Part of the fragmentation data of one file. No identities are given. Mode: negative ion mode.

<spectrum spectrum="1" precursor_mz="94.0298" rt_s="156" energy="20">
<peak_mz>66.0348 94.0297</peak_mz>
<ab>2 100</ab>
</spectrum>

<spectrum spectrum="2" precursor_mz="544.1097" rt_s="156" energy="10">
<peak_mz>96.9592 544.1097</peak_mz>
<ab>100 73</ab>
</spectrum>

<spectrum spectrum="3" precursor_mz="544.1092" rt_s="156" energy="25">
<peak_mz>96.9587</peak_mz>
<ab>100</ab>
</spectrum>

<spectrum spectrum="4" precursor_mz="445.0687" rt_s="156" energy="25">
<peak_mz>181.0367 183.0663 263.0233</peak_mz>
<ab>10 4 100</ab>
</spectrum>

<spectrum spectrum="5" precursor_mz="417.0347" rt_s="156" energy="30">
<peak_mz>96.9591 154.0612 181.0358 197.0308 234.8686 277.9613 289.0559 295.9720 381.1199</peak_mz>
<ab>100 5 6 7 7 4 4 3 5</ab>
</spectrum>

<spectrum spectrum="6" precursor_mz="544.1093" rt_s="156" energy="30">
<peak_mz>96.9588 181.0355</peak_mz>
<ab>100 9</ab>
</spectrum>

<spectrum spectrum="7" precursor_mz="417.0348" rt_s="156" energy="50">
<peak_mz>96.9591 152.9167 154.0614 154.9126 165.9335 181.0359 234.8687</peak_mz>
<ab>100 6 4 3 4 7 6</ab>
</spectrum>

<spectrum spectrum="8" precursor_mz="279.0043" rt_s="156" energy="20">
<peak_mz>96.9594</peak_mz>
<ab>100</ab>
</spectrum>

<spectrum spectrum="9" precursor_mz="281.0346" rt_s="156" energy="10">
<peak_mz>280.9745 280.9981 281.0340 281.1129 281.1259</peak_mz>
<ab>1 2 100 1 2</ab>
</spectrum>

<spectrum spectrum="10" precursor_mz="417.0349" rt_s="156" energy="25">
<peak_mz>96.9591 181.0358 197.0308 234.8691 277.9610 289.0562 295.9719 319.0667 327.0027 381.1202</peak_mz>
<ab>100 7 8 6 6 4 4 3 4 8</ab>
</spectrum>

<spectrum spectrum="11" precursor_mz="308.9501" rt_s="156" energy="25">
<peak_mz>126.9049 181.0368 236.9945</peak_mz>
<ab>100 12 3</ab>
</spectrum>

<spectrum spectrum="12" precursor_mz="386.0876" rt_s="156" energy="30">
<peak_mz>96.9591 267.0745</peak_mz>
<ab>100 15</ab>
</spectrum>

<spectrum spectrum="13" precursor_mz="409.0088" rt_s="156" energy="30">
<peak_mz>125.0243 181.0367 204.9812</peak_mz>
<ab>11 10 100</ab>
</spectrum>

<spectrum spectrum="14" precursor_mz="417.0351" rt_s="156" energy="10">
<peak_mz>96.9594 270.8279 319.0668 417.0351</peak_mz>
<ab>100 3 18 8</ab>
</spectrum>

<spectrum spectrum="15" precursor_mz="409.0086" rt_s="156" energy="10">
<peak_mz>181.0366 204.9812 318.9984 409.0078</peak_mz>
<ab>4 100 3 91</ab>
</spectrum>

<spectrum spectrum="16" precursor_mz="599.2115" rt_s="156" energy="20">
<peak_mz>113.0242 175.0247 181.0367 324.0725 364.1038 416.9675 417.0004</peak_mz>
<ab>6 4 4 100 8 4 4</ab>
</spectrum>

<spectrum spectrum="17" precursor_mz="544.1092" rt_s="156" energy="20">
<peak_mz>96.9587 181.0355 424.9696</peak_mz>
<ab>100 9 6</ab>
</spectrum>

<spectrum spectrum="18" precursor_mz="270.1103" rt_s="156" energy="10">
<peak_mz>181.0364 253.0832 270.1097</peak_mz>
<ab>4 68 100</ab>
</spectrum>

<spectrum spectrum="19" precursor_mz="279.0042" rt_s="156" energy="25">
<peak_mz>96.9594</peak_mz>
<ab>100</ab>
</spectrum>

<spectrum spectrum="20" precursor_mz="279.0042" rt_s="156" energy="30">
<peak_mz>96.9594</peak_mz>
<ab>100</ab>
</spectrum>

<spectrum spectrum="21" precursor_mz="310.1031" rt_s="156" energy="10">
<peak_mz>181.0367 274.0809 292.0918 293.0758 310.1023</peak_mz>
<ab>2 1 8 3 100</ab>
</spectrum>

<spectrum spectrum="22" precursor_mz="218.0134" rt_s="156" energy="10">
<peak_mz>79.9573 218.0130</peak_mz>
<ab>1 100</ab>
</spectrum>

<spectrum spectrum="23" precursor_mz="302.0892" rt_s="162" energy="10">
<peak_mz>113.0243 240.0516 258.0121 267.0740 284.1254 285.0553 302.0883</peak_mz>
<ab>1 1 2 1 2 1 100</ab>
</spectrum>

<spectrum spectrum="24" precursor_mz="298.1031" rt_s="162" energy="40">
<peak_mz>78.9858 79.9572 99.0449 115.0399 126.0031 127.0876 128.0716 143.1189 145.0982 169.0982 170.0823 171.0775 171.9928 187.1088 188.1040 213.0882</peak_mz>
<ab>9 7 4 4 6 12 6 15 100 7 4 12 9 74 6 15</ab>
</spectrum>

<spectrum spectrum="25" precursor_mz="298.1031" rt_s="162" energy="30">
<peak_mz>78.9858 145.0982 169.0982 171.0774 171.9928 187.1088 188.1041 199.9877 213.0881 224.0047 226.0397 230.1148</peak_mz>
<ab>6 19 9 5 6 100 7 6 37 4 4 25</ab>
</spectrum>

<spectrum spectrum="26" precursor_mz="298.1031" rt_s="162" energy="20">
<peak_mz>78.9858 113.0243 187.1088 199.9878 213.0882 230.1147 251.9998</peak_mz>
<ab>3 4 41 5 20 100 4</ab>
</spectrum>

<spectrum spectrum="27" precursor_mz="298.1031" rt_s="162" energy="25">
<peak_mz>78.9858 113.0243 131.0348 145.0982 169.0982 171.9928 187.1088 188.1041 199.9878 213.0881 224.0044 226.0399 230.1148 251.9994 268.0143</peak_mz>
<ab>5 4 4 6 7 4 100 5 8 44 3 6 74 3 5</ab>
</spectrum>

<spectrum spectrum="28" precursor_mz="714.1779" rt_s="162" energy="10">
<peak_mz>96.9591 216.9085 388.0549 389.0582 423.0804 616.2090 617.2137 714.1772</peak_mz>
<ab>46 4 100 8 3 58 9 70</ab>
</spectrum>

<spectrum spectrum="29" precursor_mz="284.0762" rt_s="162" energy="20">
<peak_mz>144.0301 166.0121 212.0176 216.0878 284.0745</peak_mz>
<ab>100 5 14 42 3</ab>
</spectrum>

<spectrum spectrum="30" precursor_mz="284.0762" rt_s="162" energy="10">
<peak_mz>144.0301 166.0120 212.0177 216.0338 216.0878 284.0752</peak_mz>
<ab>21 3 44 5 100 92</ab>
</spectrum>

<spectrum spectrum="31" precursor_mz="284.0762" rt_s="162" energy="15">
<peak_mz>144.0301 166.0122 212.0177 216.0339 216.0878 284.0751</peak_mz>
<ab>69 6 40 3 100 22</ab>
</spectrum>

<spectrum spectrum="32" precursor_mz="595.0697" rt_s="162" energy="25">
<peak_mz>96.9587 216.9080 269.0768 326.0983 344.1090 345.1120 358.0707 376.0810 377.0836 378.0967 410.0688 497.1010 498.0527 498.1037</peak_mz>
<ab>100 3 5 18 38 3 8 94 9 22 6 72 3 11</ab>
</spectrum>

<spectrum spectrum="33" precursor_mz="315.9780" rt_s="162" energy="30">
<peak_mz>96.9593 152.9169 177.9122 180.9119 181.0361 196.0279 197.0315 197.0674</peak_mz>
<ab>27 6 3 3 5 100 7 5</ab>
</spectrum>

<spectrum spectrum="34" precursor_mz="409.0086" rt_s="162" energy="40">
<peak_mz>79.9572 96.9598 123.0086 125.0243 181.0366 204.9812</peak_mz>
<ab>8 3 11 74 19 100</ab>
</spectrum>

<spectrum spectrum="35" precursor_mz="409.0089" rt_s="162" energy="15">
<peak_mz>181.0367 204.9813 409.0083</peak_mz>
<ab>5 100 13</ab>
</spectrum>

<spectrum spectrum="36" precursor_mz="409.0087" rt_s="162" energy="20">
<peak_mz>181.0366 204.9813</peak_mz>
<ab>7 100</ab>
</spectrum>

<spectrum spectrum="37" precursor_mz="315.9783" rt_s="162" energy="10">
<peak_mz>96.9595 161.9474 181.0362 196.0282 196.8845 197.0314 197.0674 224.9019 248.8995 315.9777</peak_mz>
<ab>19 3 2 59 2 9 3 4 2 100</ab>
</spectrum>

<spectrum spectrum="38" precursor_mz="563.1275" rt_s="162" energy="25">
<peak_mz>78.9589 230.1149 274.0367 310.1022 357.0892 389.0614 476.0934 563.1253</peak_mz>
<ab>8 8 3 11 19 58 100 25</ab>
</spectrum>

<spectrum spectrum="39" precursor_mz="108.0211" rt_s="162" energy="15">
<peak_mz>65.9983 108.0209</peak_mz>
<ab>1 100</ab>
</spectrum>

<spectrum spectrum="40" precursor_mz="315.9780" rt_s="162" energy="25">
<peak_mz>96.9593 152.9168 196.0279 197.0315 197.0673</peak_mz>
<ab>25 3 100 7 5</ab>
</spectrum>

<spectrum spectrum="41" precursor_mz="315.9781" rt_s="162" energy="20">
<peak_mz>96.9593 181.0359 196.0279 197.0313 197.0673 315.9777</peak_mz>
<ab>25 3 100 9 5 4</ab>
</spectrum>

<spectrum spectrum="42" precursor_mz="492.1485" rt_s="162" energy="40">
<peak_mz>59.0135 101.0241 111.0199 123.0086 125.0244 144.0300 181.0367 204.9813 216.0333 217.1345 231.0749 250.0812 274.0813 275.0649 279.1353 292.0917 293.0758 310.1029</peak_mz>
<ab>3 4 100 6 8 4 28 21 3 3 4 17 18 3 3 15 30 13</ab>
</spectrum>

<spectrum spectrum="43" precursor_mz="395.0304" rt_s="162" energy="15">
<peak_mz>176.9805 177.9840 204.9813 218.9970 230.1148 395.0293</peak_mz>
<ab>6 3 4 100 4 52</ab>
</spectrum>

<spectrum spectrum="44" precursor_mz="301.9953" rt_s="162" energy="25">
<peak_mz>128.0347 138.0554 182.0453 183.0487 285.0551</peak_mz>
<ab>3 23 100 7 5</ab>
</spectrum>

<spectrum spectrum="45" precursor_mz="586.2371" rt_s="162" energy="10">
<peak_mz>383.1558 586.2353</peak_mz>
<ab>1 100</ab>
</spectrum>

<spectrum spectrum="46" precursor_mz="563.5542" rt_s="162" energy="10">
<peak_mz>96.9592 126.9043 182.0451 525.0564 526.0590 563.5531</peak_mz>
<ab>2 6 1 16 2 100</ab>
</spectrum>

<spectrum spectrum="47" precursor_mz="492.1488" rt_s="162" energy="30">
<peak_mz>111.0199 181.0367 204.9812 205.9849 249.0075 250.0810 274.0813 279.1354 292.0917 293.0758 310.1024</peak_mz>
<ab>100 26 24 4 3 5 7 4 24 18 69</ab>
</spectrum>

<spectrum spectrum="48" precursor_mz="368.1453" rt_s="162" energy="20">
<peak_mz>113.0242 115.0400 187.1089 213.0883 230.1148 251.0288 310.1030 350.0974 368.1438</peak_mz>
<ab>3 21 16 7 100 12 5 7 11</ab>
</spectrum>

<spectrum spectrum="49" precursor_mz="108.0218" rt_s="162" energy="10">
<peak_mz>108.0215 108.0452</peak_mz>
<ab>100 16</ab>
</spectrum>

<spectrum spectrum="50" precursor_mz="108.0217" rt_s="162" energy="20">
<peak_mz>65.9983 80.0265 108.0215</peak_mz>
<ab>1 1 100</ab>
</spectrum>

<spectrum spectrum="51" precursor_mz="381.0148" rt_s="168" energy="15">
<peak_mz>204.9813 301.0568 381.0137</peak_mz>
<ab>100 14 72</ab>
</spectrum>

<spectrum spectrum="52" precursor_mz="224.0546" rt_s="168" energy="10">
<peak_mz>178.0508 180.0643 180.0775 182.0436 206.0437 224.0542</peak_mz>
<ab>1 2 1 1 2 100</ab>
</spectrum>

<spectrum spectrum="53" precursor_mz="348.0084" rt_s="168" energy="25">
<peak_mz>84.0453 89.0065 118.9661 128.0351 146.9611 149.0117 173.9482 186.0084 190.9696 211.9878 214.0035 215.9828 218.9646 258.0120 276.0227 302.0019 304.0362</peak_mz>
<ab>3 21 7 3 15 4 3 6 6 63 5 3 91 100 16 9 13</ab>
</spectrum>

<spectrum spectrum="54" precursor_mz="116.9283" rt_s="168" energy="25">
<peak_mz>73.0291 99.9255 116.9282</peak_mz>
<ab>1 31 100</ab>
</spectrum>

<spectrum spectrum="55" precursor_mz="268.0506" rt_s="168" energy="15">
<peak_mz>135.0311 154.0144 268.0500</peak_mz>
<ab>1 1 100</ab>
</spectrum>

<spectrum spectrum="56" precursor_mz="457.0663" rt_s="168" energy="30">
<peak_mz>96.9590 113.0233 216.9086</peak_mz>
<ab>100 4 6</ab>
</spectrum>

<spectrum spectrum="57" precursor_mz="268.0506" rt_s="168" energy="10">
<peak_mz>268.0500 268.0765 268.1297</peak_mz>
<ab>100 9 1</ab>
</spectrum>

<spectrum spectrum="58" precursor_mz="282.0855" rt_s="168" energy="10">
<peak_mz>150.0421 210.9562 282.0846</peak_mz>
<ab>7 1 100</ab>
</spectrum>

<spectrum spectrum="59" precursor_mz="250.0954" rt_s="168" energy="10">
<peak_mz>250.0948</peak_mz>
<ab>100</ab>
</spectrum>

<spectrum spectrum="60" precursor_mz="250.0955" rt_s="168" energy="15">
<peak_mz>192.0527 250.0948</peak_mz>
<ab>1 100</ab>
</spectrum>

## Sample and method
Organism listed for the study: Homo sapiens
Study: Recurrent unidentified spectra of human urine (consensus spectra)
